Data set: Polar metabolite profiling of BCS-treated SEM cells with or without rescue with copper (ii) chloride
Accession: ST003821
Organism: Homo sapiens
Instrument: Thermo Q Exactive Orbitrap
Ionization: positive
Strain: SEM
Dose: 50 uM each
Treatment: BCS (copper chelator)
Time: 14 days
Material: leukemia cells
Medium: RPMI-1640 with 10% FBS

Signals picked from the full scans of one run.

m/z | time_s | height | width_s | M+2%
186.112 | 140 | 2.8e5 | 9 | -
197.092 | 140 | 2.7e5 | 15 | -
227.103 | 140 | 2.7e5 | 9 | -
280.100 | 140 | 2.6e5 | 15 | -
156.138 | 140 | 2.5e5 | 19 | -
142.123 | 140 | 2.3e5 | 25 | -
211.108 | 140 | 2.3e5 | 7 | -
216.123 | 140 | 2.2e5 | 12 | -
125.107 | 140 | 2.1e5 | 15 | -
156.102 | 140 | 2.1e5 | 12 | -
156.081 | 140 | 2.0e5 | 10 | -
169.134 | 140 | 1.9e5 | 6 | -
140.107 | 140 | 1.9e5 | 16 | -
168.102 | 140 | 1.8e5 | 27 | -
132.102 | 140 | 1.8e5 | 48 | -
213.123 | 140 | 1.7e5 | 52 | -
151.039 | 140 | 1.6e5 | 25 | -
199.097 | 140 | 1.5e5 | 25 | -
230.139 | 140 | 1.5e5 | 12 | -
201.112 | 140 | 1.5e5 | 9 | -
133.086 | 142 | 7.2e5 | 12 | -
177.112 | 142 | 5.7e5 | 12 | -
142.086 | 142 | 2.4e5 | 55 | -
174.112 | 142 | 2.2e5 | 19 | -
160.133 | 142 | 2.0e5 | 58 | -
178.097 | 142 | 1.9e5 | 12 | -
184.133 | 142 | 1.8e5 | 9 | -
211.144 | 142 | 1.6e5 | 12 | -
198.113 | 142 | 1.4e5 | 42 | -
144.102 | 142 | 1.2e5 | 52 | -
128.107 | 143 | 2.2e5 | 25 | -
543.066 | 143 | 1.5e5 | 9 | -
130.123 | 143 | 1.5e5 | 35 | -
129.102 | 145 | 2.2e5 | 98 | -
189.196 | 145 | 1.9e5 | 86 | -
290.094 | 145 | 1.1e5 | 16 | -
181.097 | 146 | 1.1e5 | 21 | -
103.131 | 146 | 1.0e5 | 51 | -
201.076 | 146 | 9.1e4 | 10 | -
139.123 | 148 | 2.3e5 | 21 | -
205.191 | 148 | 1.1e5 | 121 | -
169.122 | 148 | 8.8e4 | 17 | -
261.242 | 148 | 8.8e4 | 23 | -
197.081 | 149 | 4.3e5 | 15 | -
117.070 | 149 | 1.3e5 | 50 | -
297.180 | 149 | 1.0e5 | 27 | -
224.055 | 149 | 1.0e5 | 8 | -
73.065 | 149 | 9.4e4 | 69 | -
141.066 | 151 | 3.8e5 | 16 | -
121.076 | 151 | 3.6e5 | 15 | -
250.051 | 151 | 1.5e5 | 61 | -
218.081 | 152 | 1.1e5 | 17 | -
327.077 | 152 | 9.3e4 | 67 | -
234.077 | 154 | 6.1e5 | 61 | -
214.107 | 154 | 1.8e5 | 20 | -
160.076 | 154 | 1.5e5 | 17 | -
198.053 | 154 | 1.4e5 | 11 | -
312.126 | 154 | 1.3e5 | 115 | -
290.269 | 154 | 1.1e5 | 69 | -
199.071 | 154 | 1.0e5 | 23 | -
159.157 | 154 | 8.7e4 | 29 | -
222.052 | 154 | 8.6e4 | 6 | -
124.076 | 155 | 6.2e5 | 15 | -
181.026 | 155 | 6.1e5 | 14 | -
277.010 | 155 | 3.2e5 | 12 | -
172.097 | 155 | 2.7e5 | 25 | -
272.186 | 155 | 1.1e5 | 20 | -
175.148 | 155 | 8.8e4 | 61 | -
239.078 | 155 | 8.4e4 | 9 | -
484.253 | 155 | 8.1e4 | 24 | -
428.020 | 155 | 7.7e4 | 24 | -
239.055 | 157 | 6.6e5 | 14 | -
227.055 | 157 | 6.4e5 | 14 | -
261.037 | 157 | 4.4e5 | 14 | -
461.358 | 157 | 2.2e5 | 82 | -
166.050 | 157 | 2.2e5 | 14 | -
195.065 | 157 | 1.5e5 | 11 | -
172.054 | 157 | 1.2e5 | 8 | -
215.055 | 157 | 1.1e5 | 9 | -
186.124 | 157 | 9.6e4 | 9 | -
356.167 | 157 | 8.1e4 | 21 | -
252.997 | 157 | 8.1e4 | 61 | -
126.055 | 158 | 2.3e5 | 14 | -
297.107 | 158 | 1.6e5 | 14 | -
284.112 | 158 | 1.4e5 | 14 | -
330.008 | 158 | 9.3e4 | 9 | -
123.117 | 158 | 8.4e4 | 30 | -
208.016 | 160 | 5.2e5 | 25 | -
415.200 | 160 | 1.2e5 | 24 | -
205.097 | 160 | 1.2e5 | 17 | -
445.382 | 160 | 1.0e5 | 48 | -
182.081 | 160 | 9.4e4 | 14 | -
168.069 | 160 | 8.4e4 | 6 | -
116.107 | 160 | 8.2e4 | 12 | -
110.060 | 161 | 3.8e5 | 14 | -
162.055 | 161 | 3.8e5 | 14 | -
210.013 | 161 | 1.6e5 | 24 | -
98.060 | 161 | 1.4e5 | 11 | -
182.045 | 161 | 1.3e5 | 18 | -
299.951 | 161 | 8.9e4 | 14 | -
